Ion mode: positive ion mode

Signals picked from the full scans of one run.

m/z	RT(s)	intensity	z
810.945	97	3.9e1	-
454.996	98	5.8e1	-
336.006	98	4.4e1	-
145.055	98	4.1e1	-
304.052	99	9.0e1	1
335.010	99	6.4e1	-
228.975	101	1.1e2	-
130.055	101	1.1e2	-
211.972	101	1.1e2	-
211.969	101	9.6e1	-
326.974	101	7.0e1	-
128.958	104	4.6e1	-
141.964	106	1.8e2	-
158.008	108	6.4e1	-
322.117	110	5.5e1	-
309.035	110	5.3e1	-
312.137	112	7.8e1	-
308.091	113	1.6e2	-
484.120	113	1.4e2	-
165.060	113	8.7e1	-
355.080	113	7.7e1	-
136.081	113	5.7e1	-
538.130	113	4.6e1	-
298.573	113	4.3e1	2
182.088	113	1.3e2	-
241.162	114	3.9e1	1
182.977	115	3.9e1	-
138.096	120	7.5e1	-
128.957	121	7.9e1	-
143.044	121	3.6e1	-
164.080	122	1.2e2	-
116.074	122	7.4e1	-
148.058	122	5.8e1	-
140.040	124	4.9e1	-
180.094	130	1.8e2	-
342.146	130	8.2e1	-
124.044	131	2.0e2	-
286.102	131	4.4e1	-
427.979	134	5.2e1	-
347.017	134	8.7e1	-
132.053	134	7.0e1	-
319.059	134	4.5e1	-
318.057	135	5.4e1	-
319.054	135	5.1e1	-
282.160	135	4.7e1	-
356.024	137	4.4e1	-
146.067	141	9.9e1	-
208.067	143	4.9e1	-
227.081	144	1.7e2	-
182.977	144	4.9e1	-
211.088	145	1.4e2	-
552.177	145	1.1e2	-
192.071	145	1.6e2	-
304.000	145	4.7e1	-
514.161	146	1.7e2	-
358.005	146	1.7e2	-
125.028	146	1.3e2	-
343.047	146	5.9e1	-
158.009	147	9.1e1	-
359.013	147	8.5e1	-
247.138	148	4.4e1	-
385.114	151	4.5e1	-
223.061	151	3.6e1	-
461.967	151	2.0e2	-
328.095	151	1.3e2	-
166.041	151	1.2e2	-
118.036	151	1.0e2	-
127.044	151	8.7e1	-
463.971	151	8.4e1	-
148.031	151	8.4e1	-
460.966	151	8.0e1	-
311.084	151	7.1e1	-
342.012	151	6.5e1	-
462.963	151	5.3e1	-
751.050	151	3.7e1	-
381.005	152	1.9e2	-
432.009	152	9.8e1	-
312.086	152	3.6e1	-
241.062	152	1.4e2	-
454.178	153	7.9e1	-
485.218	153	6.7e1	-
167.098	154	1.1e2	-
130.014	154	4.2e1	-
154.995	156	3.6e1	-
128.956	156	9.7e1	-
158.010	157	9.8e1	-
158.087	158	1.0e2	-
358.097	158	7.4e1	-
162.060	160	4.2e1	-
220.123	162	1.5e2	-
130.013	162	4.7e1	-
111.023	162	4.9e1	-
102.017	163	4.0e1	-
182.978	164	4.5e1	-
282.982	164	7.0e1	-
156.973	165	3.9e1	-
113.968	166	1.8e2	-
111.025	166	4.7e1	-
314.016	169	8.2e1	-
299.061	169	7.8e1	-
283.087	169	7.7e1	-
174.976	169	7.7e1	-
278.130	169	4.1e1	-
158.008	174	1.0e2	-
570.105	176	5.7e1	-
111.985	177	3.6e1	-
285.001	178	7.1e1	-
154.994	178	4.0e1	-
130.012	181	4.3e1	-
130.972	182	1.3e2	-
186.963	182	8.2e1	-
392.151	187	1.5e2	1
182.979	187	4.3e1	-
154.996	187	4.1e1	-
110.022	187	4.1e1	-
702.209	188	9.2e1	1
117.095	188	6.4e1	-
332.031	189	7.9e1	-
379.077	189	7.8e1	-
342.187	189	5.1e1	-
673.246	189	5.1e1	-
339.990	191	5.0e1	-
279.975	192	4.1e1	-
205.103	193	1.9e2	-
182.980	193	5.3e1	-
111.023	194	6.5e1	-
186.965	195	7.6e1	-
186.962	197	8.9e1	-
506.985	199	3.6e1	-
871.090	199	1.0e2	-
950.034	199	1.0e2	-
423.032	199	9.7e1	-
239.056	199	6.8e1	-
501.989	199	5.7e1	-
968.098	199	5.4e1	-
184.121	200	1.4e2	-
942.174	200	1.1e2	1
209.065	200	1.1e2	-
996.097	200	9.5e1	-
368.109	200	9.2e1	-
1042.157	200	5.7e1	-
189.055	200	5.5e1	-
897.124	200	5.0e1	-
1013.133	200	4.3e1	1
138.132	200	4.0e1	-
753.084	200	8.7e1	1
623.179	200	8.0e1	-
449.075	200	7.2e1	-
185.128	200	7.2e1	-
543.223	200	6.3e1	-
306.034	200	4.2e1	-
1011.173	200	4.1e1	-
452.109	200	3.8e1	-
518.071	200	3.8e1	-
352.090	200	3.7e1	-
467.078	201	1.8e2	-
1040.138	201	6.5e1	-
547.041	201	4.5e1	-
438.125	201	4.2e1	-
234.107	201	4.8e1	-
443.067	204	5.1e1	-
442.028	204	8.7e1	-
440.041	205	1.3e2	-
225.084	205	1.3e2	-
404.161	205	6.8e1	-
425.084	205	4.3e1	-
903.280	208	5.4e1	-
207.071	208	5.3e1	-
249.092	209	1.6e2	-
113.968	210	1.7e2	-
141.964	210	1.2e2	-
369.125	212	7.0e1	-
757.219	213	7.1e1	1
154.999	213	3.9e1	-
130.014	214	5.6e1	-
111.985	214	3.7e1	-
128.956	219	8.6e1	1
369.123	221	1.1e2	-
154.997	222	4.1e1	-
130.014	223	5.7e1	-
422.143	224	9.8e1	-
648.080	224	6.1e1	-
649.092	224	6.0e1	-
794.127	224	5.0e1	-
835.166	224	4.4e1	1
795.146	224	4.4e1	-
440.153	224	1.5e2	-
364.129	224	6.9e1	-
111.985	226	4.2e1	-
154.992	227	5.4e1	-
673.126	229	2.0e2	-
411.093	229	1.8e2	-
827.170	229	1.8e2	-
795.232	229	1.7e2	-
487.061	229	1.3e2	-
607.142	229	1.2e2	-
233.091	229	9.0e1	-
373.125	229	6.5e1	-
448.054	229	6.4e1	-
675.129	229	6.1e1	-
